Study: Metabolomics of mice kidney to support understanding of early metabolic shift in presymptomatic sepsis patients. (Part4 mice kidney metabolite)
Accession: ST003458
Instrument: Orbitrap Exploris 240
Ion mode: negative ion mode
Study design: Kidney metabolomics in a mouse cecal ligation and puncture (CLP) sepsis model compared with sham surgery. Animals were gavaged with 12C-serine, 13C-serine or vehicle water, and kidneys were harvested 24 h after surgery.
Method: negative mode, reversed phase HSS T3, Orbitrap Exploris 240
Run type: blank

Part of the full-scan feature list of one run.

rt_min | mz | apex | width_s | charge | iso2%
8.97 | 106.944 | 7.2e4 | 8 | - | -
8.97 | 132.923 | 6.5e4 | 3 | - | -
8.97 | 500.784 | 6.3e4 | 20 | - | -
8.97 | 527.808 | 6.2e4 | 11 | - | -
8.97 | 350.858 | 5.2e4 | 9 | - | -
8.97 | 410.812 | 4.6e4 | 25 | - | -
8.97 | 176.949 | 4.4e4 | 28 | - | -
8.97 | 124.891 | 3.8e4 | 11 | - | -
8.97 | 133.904 | 3.8e4 | 22 | - | -
8.97 | 147.935 | 3.8e4 | 5 | - | -
8.97 | 342.824 | 3.6e4 | 6 | - | -
8.97 | 482.811 | 3.3e4 | 5 | - | -
8.97 | 455.786 | 3.2e4 | 4 | - | -
8.97 | 149.004 | 3.1e4 | 7 | - | -
8.97 | 218.952 | 2.9e4 | 7 | - | -
8.97 | 171.932 | 2.8e4 | 9 | - | -
8.98 | 223.951 | 3.7e4 | 34 | - | -
8.98 | 186.853 | 3.5e4 | 9 | - | -
8.98 | 157.863 | 2.8e4 | 11 | - | -
8.99 | 206.855 | 4.1e4 | 11 | - | -
8.99 | 126.874 | 4.0e4 | 19 | - | -
8.99 | 250.884 | 3.9e4 | 19 | - | -
8.99 | 417.848 | 3.7e4 | 12 | - | -
8.99 | 178.911 | 3.5e4 | 18 | - | -
8.99 | 576.862 | 2.9e4 | 9 | - | -
9.00 | 161.894 | 4.9e4 | 24 | - | -
9.00 | 295.882 | 4.9e4 | 16 | - | -
9.00 | 205.883 | 4.7e4 | 23 | - | -
9.00 | 271.874 | 4.4e4 | 11 | - | -
9.00 | 162.893 | 4.3e4 | 12 | - | -
9.00 | 413.195 | 3.7e4 | 4 | - | -
9.00 | 327.831 | 3.6e4 | 11 | - | -
9.00 | 182.902 | 3.5e4 | 7 | - | -
9.00 | 181.907 | 3.4e4 | 3 | - | -
9.01 | 293.179 | 5.7e4 | 13 | - | -
9.01 | 204.974 | 3.0e4 | 9 | - | -
9.01 | 327.906 | 2.5e4 | 4 | - | -
9.02 | 136.892 | 6.1e4 | 7 | - | -
9.02 | 284.878 | 5.3e4 | 14 | - | -
9.02 | 142.929 | 4.5e4 | 21 | - | -
9.02 | 260.902 | 4.0e4 | 19 | - | -
9.02 | 321.872 | 4.0e4 | 6 | - | -
9.02 | 222.841 | 3.9e4 | 9 | - | -
9.02 | 120.908 | 3.8e4 | 16 | - | -
9.02 | 202.929 | 3.6e4 | 17 | - | -
9.02 | 135.895 | 3.4e4 | 7 | - | -
9.02 | 130.984 | 3.3e4 | 19 | - | -
9.02 | 248.922 | 3.2e4 | 9 | - | -
9.02 | 328.891 | 2.9e4 | 10 | - | -
9.02 | 218.868 | 2.8e4 | 6 | - | -
9.02 | 579.810 | 2.5e4 | 5 | - | -
9.03 | 225.799 | 5.1e4 | 19 | - | -
9.03 | 619.767 | 4.5e4 | 10 | - | -
9.03 | 305.860 | 3.9e4 | 27 | - | -
9.03 | 372.901 | 3.6e4 | 4 | - | -
9.03 | 550.799 | 3.6e4 | 22 | - | -
9.03 | 224.909 | 3.5e4 | 16 | - | -
9.03 | 557.871 | 3.4e4 | 18 | - | -
9.03 | 418.845 | 3.2e4 | 5 | - | -
9.03 | 278.889 | 3.2e4 | 11 | - | -
9.05 | 410.097 | 6.8e4 | 3 | - | -
9.05 | 438.178 | 6.1e4 | 3 | - | -
9.05 | 489.174 | 4.9e4 | 3 | - | -
9.05 | 492.167 | 4.9e4 | 3 | - | -
9.05 | 305.870 | 3.8e4 | 34 | - | -
9.05 | 398.887 | 3.3e4 | 24 | - | -
9.06 | 418.130 | 1.3e5 | 3 | 1 | -
9.06 | 398.072 | 1.2e5 | 3 | - | -
9.06 | 400.069 | 7.8e4 | 4 | - | -
9.06 | 402.867 | 5.7e4 | 47 | - | -
9.06 | 421.078 | 5.1e4 | 3 | - | -
9.06 | 164.836 | 5.0e4 | 45 | - | -
9.06 | 330.899 | 4.6e4 | 13 | - | -
9.06 | 486.786 | 4.2e4 | 17 | - | -
9.06 | 141.913 | 4.0e4 | 15 | - | -
9.06 | 499.129 | 3.8e4 | 3 | - | -
9.06 | 519.778 | 3.5e4 | 18 | - | -
9.06 | 480.140 | 3.5e4 | 3 | - | -
9.06 | 690.749 | 3.3e4 | 12 | - | -
9.06 | 186.114 | 3.1e4 | 12 | - | -
9.06 | 187.098 | 2.9e4 | 6 | - | -
9.06 | 398.140 | 2.9e4 | 5 | - | -
9.06 | 517.779 | 2.7e4 | 11 | - | -
9.07 | 455.188 | 5.6e4 | 9 | - | -
9.07 | 349.867 | 5.1e4 | 4 | - | -
9.07 | 342.854 | 4.5e4 | 132 | - | -
9.07 | 136.984 | 4.5e4 | 50 | - | -
9.07 | 175.942 | 4.5e4 | 86 | - | -
9.07 | 476.104 | 4.2e4 | 4 | - | -
9.07 | 187.873 | 3.0e4 | 8 | - | -
9.07 | 324.908 | 2.6e4 | 4 | - | -
9.08 | 482.138 | 1.2e5 | 5 | - | -
9.08 | 550.126 | 8.4e4 | 4 | - | -
9.08 | 510.082 | 7.2e4 | 3 | - | -
9.08 | 463.151 | 6.5e4 | 3 | - | -
9.08 | 508.085 | 5.8e4 | 3 | - | -
9.08 | 383.221 | 5.4e4 | 3 | - | -
9.08 | 434.137 | 5.4e4 | 3 | - | -
9.08 | 444.166 | 4.5e4 | 5 | - | -
9.08 | 289.895 | 4.2e4 | 23 | - | -
9.08 | 384.873 | 4.0e4 | 11 | - | -
9.08 | 593.099 | 3.3e4 | 3 | - | -
9.08 | 221.842 | 3.0e4 | 8 | - | -
9.09 | 417.208 | 5.0e4 | 5 | - | -
9.09 | 463.890 | 4.2e4 | 23 | - | -
9.09 | 84.991 | 4.1e4 | 35 | - | -
9.09 | 508.135 | 3.9e4 | 3 | - | -
9.09 | 538.826 | 2.6e4 | 6 | - | -
9.11 | 149.004 | 3.9e4 | 5 | - | -
9.12 | 738.767 | 4.0e4 | 28 | - | -
9.12 | 372.901 | 3.9e4 | 5 | - | -
9.12 | 388.890 | 2.9e4 | 14 | - | -
9.13 | 542.249 | 1.2e5 | 4 | 1 | -
9.13 | 532.220 | 1.1e5 | 4 | - | -
9.13 | 524.775 | 3.9e4 | 22 | - | -
9.13 | 766.696 | 3.6e4 | 4 | - | -
9.13 | 534.217 | 3.5e4 | 3 | - | -
9.13 | 157.863 | 2.8e4 | 5 | - | -
9.13 | 418.846 | 2.7e4 | 4 | - | -
9.13 | 617.768 | 2.6e4 | 3 | - | -
9.14 | 522.193 | 5.8e4 | 5 | - | -
9.14 | 327.831 | 3.6e4 | 8 | - | -
9.14 | 148.939 | 3.2e4 | 5 | - | -
9.15 | 573.789 | 4.4e4 | 32 | - | -
9.15 | 597.789 | 4.1e4 | 24 | - | -
9.15 | 173.876 | 3.4e4 | 5 | - | -
9.15 | 126.905 | 3.0e4 | 11 | - | -
9.15 | 285.939 | 2.8e4 | 6 | - | -
9.17 | 557.201 | 1.1e5 | 4 | - | -
9.17 | 506.204 | 1.0e5 | 4 | - | -
9.17 | 567.157 | 5.0e4 | 3 | - | -
9.17 | 673.742 | 4.2e4 | 24 | - | -
9.17 | 474.192 | 4.1e4 | 21 | - | -
9.17 | 121.923 | 3.9e4 | 62 | - | -
9.17 | 350.858 | 3.5e4 | 10 | - | -
9.17 | 669.749 | 3.5e4 | 6 | - | -
9.17 | 204.018 | 3.3e4 | 11 | - | -
9.18 | 374.132 | 4.3e4 | 23 | - | -
9.18 | 202.929 | 4.0e4 | 3 | - | -
9.18 | 114.949 | 3.8e4 | 9 | - | -
9.18 | 285.853 | 3.2e4 | 8 | - | -
9.18 | 271.874 | 3.1e4 | 6 | - | -
9.18 | 525.771 | 2.9e4 | 9 | - | -
9.18 | 146.884 | 2.8e4 | 7 | - | -
9.18 | 187.936 | 2.8e4 | 7 | - | -
9.18 | 159.947 | 2.8e4 | 3 | - | -
9.18 | 130.939 | 2.7e4 | 12 | - | -
9.19 | 210.867 | 4.8e4 | 16 | - | -
9.19 | 172.894 | 4.0e4 | 10 | - | -
9.19 | 619.766 | 3.9e4 | 9 | - | -
9.19 | 544.818 | 3.7e4 | 34 | - | -
9.19 | 520.910 | 3.6e4 | 24 | - | -
9.19 | 778.709 | 3.1e4 | 4 | - | -
9.19 | 208.922 | 2.8e4 | 5 | - | -
9.20 | 416.150 | 4.5e4 | 8 | - | -
9.20 | 152.978 | 3.5e4 | 15 | - | -
9.20 | 672.780 | 3.5e4 | 17 | - | -
9.20 | 407.879 | 3.2e4 | 19 | - | -
9.20 | 728.811 | 2.9e4 | 6 | - | -
9.20 | 214.926 | 2.8e4 | 8 | - | -
9.20 | 181.908 | 2.6e4 | 6 | - | -
9.21 | 297.925 | 4.6e4 | 57 | - | -
9.21 | 406.121 | 4.1e4 | 6 | - | -
9.21 | 426.829 | 3.8e4 | 9 | - | -
9.21 | 611.718 | 3.2e4 | 9 | - | -
9.21 | 318.872 | 2.8e4 | 3 | - | -
9.22 | 212.921 | 4.7e4 | 25 | - | -
9.22 | 482.811 | 3.2e4 | 5 | - | -
9.23 | 308.864 | 3.8e4 | 7 | - | -
9.23 | 340.203 | 2.9e4 | 10 | - | -
9.23 | 650.868 | 2.7e4 | 5 | - | -
9.24 | 520.162 | 8.3e4 | 5 | - | -
9.24 | 413.195 | 3.4e4 | 21 | - | -
9.24 | 100.936 | 3.3e4 | 5 | - | -
9.24 | 594.838 | 3.0e4 | 3 | - | -
9.24 | 748.723 | 2.7e4 | 7 | - | -
9.25 | 418.130 | 1.3e5 | 3 | - | -
9.25 | 510.133 | 1.3e5 | 4 | - | -
9.25 | 373.204 | 1.2e5 | 4 | - | -
9.25 | 480.103 | 9.8e4 | 4 | - | -
9.25 | 436.046 | 6.5e4 | 3 | - | -
9.25 | 699.961 | 6.5e4 | 4 | - | -
9.25 | 402.066 | 6.3e4 | 3 | - | -
9.25 | 500.104 | 4.6e4 | 4 | - | -
9.25 | 486.117 | 4.3e4 | 3 | - | -
9.25 | 115.957 | 3.6e4 | 9 | - | -
9.25 | 617.768 | 3.5e4 | 5 | - | -
9.25 | 482.100 | 3.5e4 | 3 | - | -
9.25 | 790.695 | 3.0e4 | 9 | - | -
9.25 | 146.942 | 3.0e4 | 9 | - | -
9.26 | 367.906 | 9.5e4 | 62 | - | -
9.26 | 431.107 | 7.1e4 | 3 | - | -
9.26 | 434.048 | 6.7e4 | 3 | - | -
9.26 | 235.827 | 5.3e4 | 22 | - | -
9.26 | 452.923 | 4.8e4 | 113 | - | -
9.26 | 470.074 | 4.8e4 | 3 | - | -
9.26 | 186.934 | 4.1e4 | 17 | - | -
9.26 | 564.060 | 4.1e4 | 3 | - | -
9.26 | 472.071 | 4.1e4 | 3 | - | -
9.26 | 461.178 | 3.8e4 | 3 | - | -
9.26 | 490.132 | 3.7e4 | 4 | - | -
9.26 | 464.803 | 3.7e4 | 24 | - | -
9.26 | 306.908 | 3.4e4 | 11 | - | -
9.26 | 556.791 | 2.6e4 | 4 | - | -
9.28 | 223.902 | 8.3e4 | 5 | - | -
9.28 | 187.098 | 4.8e4 | 20 | - | -
9.28 | 582.881 | 4.6e4 | 66 | - | -
9.28 | 344.864 | 3.2e4 | 9 | - | -
9.28 | 444.879 | 2.6e4 | 7 | - | -
9.29 | 411.881 | 5.1e4 | 68 | - | -
9.29 | 489.826 | 4.5e4 | 35 | - | -
9.29 | 295.882 | 4.4e4 | 16 | - | -
9.29 | 321.872 | 3.8e4 | 15 | - | -
9.29 | 579.808 | 3.4e4 | 7 | - | -
9.29 | 148.939 | 2.5e4 | 5 | - | -
9.30 | 250.145 | 6.7e4 | 3 | - | -
9.30 | 141.936 | 3.5e4 | 14 | - | -
9.30 | 199.887 | 3.4e4 | 29 | - | -
9.30 | 404.954 | 3.4e4 | 15 | - | -
9.30 | 538.801 | 2.6e4 | 11 | - | -
9.31 | 371.291 | 6.6e4 | 4 | - | -
9.32 | 339.807 | 3.7e4 | 16 | - | -
9.33 | 610.809 | 4.7e4 | 32 | - | -
9.33 | 426.829 | 4.4e4 | 4 | - | -
9.33 | 289.895 | 3.7e4 | 20 | - | -
9.33 | 221.843 | 3.6e4 | 5 | - | -
9.33 | 233.890 | 3.1e4 | 11 | - | -
9.34 | 223.901 | 1.2e5 | 5 | - | -
9.34 | 199.900 | 5.1e4 | 72 | - | -
9.34 | 222.841 | 4.1e4 | 15 | - | -
9.34 | 102.957 | 3.9e4 | 21 | - | -
9.34 | 328.891 | 3.3e4 | 11 | - | -
9.35 | 754.741 | 4.4e4 | 4 | - | -
9.35 | 162.934 | 3.9e4 | 13 | - | -
9.35 | 288.936 | 3.3e4 | 24 | - | -
9.35 | 644.851 | 3.1e4 | 5 | - | -
9.35 | 357.922 | 3.0e4 | 11 | - | -
9.35 | 624.804 | 2.8e4 | 7 | - | -
9.35 | 342.824 | 2.8e4 | 5 | - | -
9.36 | 312.837 | 6.1e4 | 3 | - | -
9.36 | 284.878 | 5.1e4 | 14 | - | -
9.36 | 464.803 | 4.0e4 | 11 | - | -
9.36 | 527.808 | 3.8e4 | 6 | - | -
9.36 | 215.934 | 3.0e4 | 4 | - | -
9.36 | 201.957 | 2.8e4 | 7 | - | -
9.37 | 498.784 | 1.0e5 | 4 | - | -
9.37 | 550.799 | 5.4e4 | 12 | - | -
9.37 | 380.922 | 5.0e4 | 180 | - | -
9.37 | 270.971 | 4.0e4 | 84 | - | -
9.37 | 793.689 | 3.9e4 | 14 | - | -
9.37 | 367.877 | 3.5e4 | 12 | - | -
9.37 | 673.741 | 3.5e4 | 6 | - | -
9.37 | 147.935 | 2.7e4 | 3 | - | -
9.37 | 641.776 | 2.5e4 | 7 | - | -
9.39 | 175.962 | 6.5e4 | 36 | - | -
9.40 | 223.902 | 1.2e5 | 11 | - | -
9.40 | 492.195 | 9.6e4 | 11 | - | -
9.40 | 361.166 | 7.2e4 | 3 | - | -
9.40 | 372.900 | 3.1e4 | 8 | - | -
9.40 | 305.870 | 2.9e4 | 6 | - | -
9.40 | 336.878 | 2.6e4 | 7 | - | -
9.41 | 120.908 | 5.5e4 | 17 | - | -
9.41 | 271.874 | 4.2e4 | 17 | - | -
9.41 | 229.862 | 3.5e4 | 12 | - | -
9.41 | 202.929 | 3.4e4 | 8 | - | -
9.41 | 218.868 | 3.2e4 | 14 | - | -
9.41 | 149.004 | 3.0e4 | 18 | - | -
9.42 | 471.115 | 1.2e5 | 7 | - | -
9.42 | 410.162 | 1.0e5 | 8 | - | -
9.42 | 484.163 | 6.9e4 | 10 | - | -
9.42 | 607.090 | 6.8e4 | 5 | - | -
9.42 | 529.147 | 5.8e4 | 7 | - | -
9.42 | 675.078 | 5.0e4 | 7 | - | -
9.42 | 502.134 | 3.6e4 | 5 | - | -
9.42 | 130.984 | 3.6e4 | 8 | - | -
9.42 | 619.767 | 3.1e4 | 20 | - | -
9.42 | 339.807 | 3.0e4 | 5 | - | -
9.42 | 156.895 | 2.7e4 | 4 | - | -
9.43 | 461.159 | 1.1e5 | 7 | 1 | -
9.43 | 539.102 | 9.8e4 | 5 | - | -
9.43 | 464.163 | 3.9e4 | 16 | - | -
9.43 | 451.808 | 3.6e4 | 32 | - | -
9.43 | 178.904 | 3.4e4 | 26 | - | -
9.43 | 557.871 | 2.9e4 | 14 | - | -
9.43 | 597.134 | 2.8e4 | 5 | - | -
9.44 | 505.172 | 4.6e4 | 11 | - | -
9.44 | 302.874 | 4.2e4 | 55 | - | -
9.44 | 231.871 | 3.0e4 | 12 | - | -
9.44 | 384.874 | 2.9e4 | 12 | - | -
9.44 | 187.936 | 2.6e4 | 16 | - | -
9.44 | 100.953 | 2.6e4 | 12 | - | -
9.44 | 481.793 | 2.6e4 | 5 | - | -
9.45 | 155.897 | 4.0e4 | 15 | - | -
9.45 | 206.855 | 3.4e4 | 21 | - | -
9.45 | 186.114 | 3.3e4 | 12 | - | -
9.45 | 355.849 | 2.7e4 | 5 | - | -
9.45 | 611.718 | 2.7e4 | 7 | - | -
9.46 | 349.867 | 4.7e4 | 43 | - | -
9.46 | 747.692 | 4.5e4 | 47 | - | -
9.46 | 327.831 | 4.3e4 | 28 | - | -
9.46 | 248.922 | 3.3e4 | 15 | - | -
9.46 | 172.893 | 3.3e4 | 8 | - | -
9.46 | 261.901 | 2.9e4 | 4 | - | -
9.46 | 557.812 | 2.8e4 | 5 | - | -
9.47 | 502.223 | 5.3e4 | 12 | - | -
9.47 | 170.833 | 3.1e4 | 5 | - | -
9.47 | 320.834 | 3.0e4 | 12 | - | -
9.48 | 544.819 | 4.1e4 | 30 | - | -
9.48 | 178.911 | 3.8e4 | 24 | - | -
9.48 | 260.902 | 3.4e4 | 12 | - | -
9.48 | 189.940 | 3.2e4 | 14 | - | -
9.48 | 673.743 | 3.1e4 | 5 | - | -
9.48 | 223.951 | 2.9e4 | 4 | - | -
9.48 | 482.811 | 2.7e4 | 4 | - | -
9.48 | 130.940 | 2.6e4 | 16 | - | -
9.49 | 204.018 | 4.4e4 | 37 | - | -
9.49 | 152.978 | 3.1e4 | 5 | - | -
9.49 | 157.863 | 3.0e4 | 12 | - | -
9.49 | 236.920 | 2.7e4 | 5 | - | -
9.51 | 260.917 | 4.8e4 | 92 | - | -
9.51 | 191.932 | 4.1e4 | 9 | - | -
9.51 | 210.867 | 3.9e4 | 10 | - | -
9.51 | 624.805 | 3.7e4 | 6 | - | -
9.51 | 525.772 | 2.8e4 | 6 | - | -
9.51 | 477.778 | 2.6e4 | 3 | - | -
9.52 | 212.921 | 6.1e4 | 22 | - | -
9.52 | 136.892 | 4.7e4 | 30 | - | -
9.52 | 197.924 | 4.5e4 | 34 | - | -
9.52 | 132.923 | 4.4e4 | 26 | - | -
9.52 | 215.934 | 3.4e4 | 6 | - | -
9.52 | 365.884 | 3.1e4 | 18 | - | -
9.52 | 374.132 | 3.0e4 | 8 | - | -
9.52 | 99.962 | 3.0e4 | 16 | - | -
9.53 | 617.358 | 1.2e5 | 3 | - | -
9.53 | 216.883 | 5.5e4 | 43 | - | -
9.53 | 224.909 | 3.5e4 | 22 | - | -
9.53 | 294.880 | 3.3e4 | 53 | - | -
9.54 | 182.902 | 3.6e4 | 22 | - | -
9.54 | 186.934 | 3.3e4 | 26 | - | -
9.54 | 305.860 | 3.3e4 | 10 | - | -
9.54 | 236.879 | 3.0e4 | 5 | - | -
9.54 | 214.926 | 2.5e4 | 5 | - | -
9.55 | 666.060 | 6.1e4 | 14 | - | -
9.55 | 292.883 | 3.9e4 | 34 | - | -
9.55 | 146.884 | 3.7e4 | 30 | - | -
9.55 | 342.825 | 3.3e4 | 12 | - | -
9.55 | 187.098 | 3.1e4 | 8 | - | -
9.55 | 520.910 | 3.1e4 | 18 | - | -
9.55 | 538.802 | 2.7e4 | 10 | - | -
9.55 | 209.928 | 2.6e4 | 8 | - | -
9.56 | 232.840 | 3.0e4 | 13 | - | -
9.56 | 147.935 | 2.8e4 | 8 | - | -
9.57 | 661.384 | 8.6e4 | 4 | - | -
9.57 | 410.162 | 5.3e4 | 4 | - | -
9.57 | 189.858 | 4.8e4 | 205 | - | -
9.57 | 278.889 | 4.1e4 | 38 | - | -
9.57 | 124.891 | 4.1e4 | 41 | - | -
9.57 | 594.838 | 3.3e4 | 13 | - | -
9.58 | 176.949 | 3.7e4 | 16 | - | -
9.58 | 266.896 | 3.7e4 | 10 | - | -
9.58 | 199.887 | 3.4e4 | 18 | - | -
9.58 | 160.893 | 3.1e4 | 6 | - | -
9.58 | 488.808 | 2.7e4 | 9 | - | -
9.59 | 705.411 | 4.4e4 | 3 | - | -
9.59 | 173.876 | 3.1e4 | 12 | - | -
9.59 | 488.779 | 3.1e4 | 6 | - | -
9.59 | 308.863 | 2.6e4 | 5 | - | -
9.60 | 228.897 | 4.2e4 | 18 | - | -
9.60 | 256.868 | 4.2e4 | 37 | - | -
9.60 | 251.938 | 3.6e4 | 9 | - | -
9.61 | 489.826 | 4.1e4 | 111 | - | -
9.61 | 472.072 | 3.8e4 | 4 | - | -
9.61 | 130.984 | 3.2e4 | 16 | - | -
9.61 | 690.749 | 3.1e4 | 8 | - | -
9.61 | 114.949 | 3.0e4 | 8 | - | -
9.61 | 162.934 | 2.9e4 | 4 | - | -
9.61 | 518.832 | 2.6e4 | 5 | - | -
9.63 | 598.854 | 4.7e4 | 82 | - | -
9.63 | 147.942 | 2.5e4 | 5 | - | -
9.64 | 660.710 | 1.2e5 | 5 | - | -
9.64 | 527.807 | 1.2e5 | 5 | - | -
9.64 | 223.901 | 1.2e5 | 11 | - | -
9.64 | 500.785 | 9.3e4 | 5 | - | -
9.64 | 561.865 | 6.2e4 | 5 | - | -
9.64 | 350.858 | 5.9e4 | 18 | - | -
9.64 | 262.859 | 5.3e4 | 5 | - | -
9.64 | 87.925 | 4.9e4 | 51 | - | -
9.64 | 496.790 | 4.7e4 | 24 | - | -
9.64 | 89.941 | 4.5e4 | 39 | - | -
9.64 | 611.718 | 4.3e4 | 14 | - | -
9.64 | 141.936 | 4.0e4 | 20 | - | -
9.64 | 309.174 | 3.6e4 | 13 | - | -
9.64 | 678.795 | 3.6e4 | 5 | - | -
9.64 | 418.846 | 3.4e4 | 5 | - | -
9.64 | 522.776 | 3.3e4 | 6 | - | -
9.64 | 605.757 | 3.2e4 | 5 | - | -
9.64 | 102.942 | 3.0e4 | 6 | - | -
9.64 | 223.951 | 3.0e4 | 20 | - | -
9.64 | 187.889 | 2.6e4 | 13 | - | -
9.65 | 147.939 | 4.0e4 | 26 | - | -
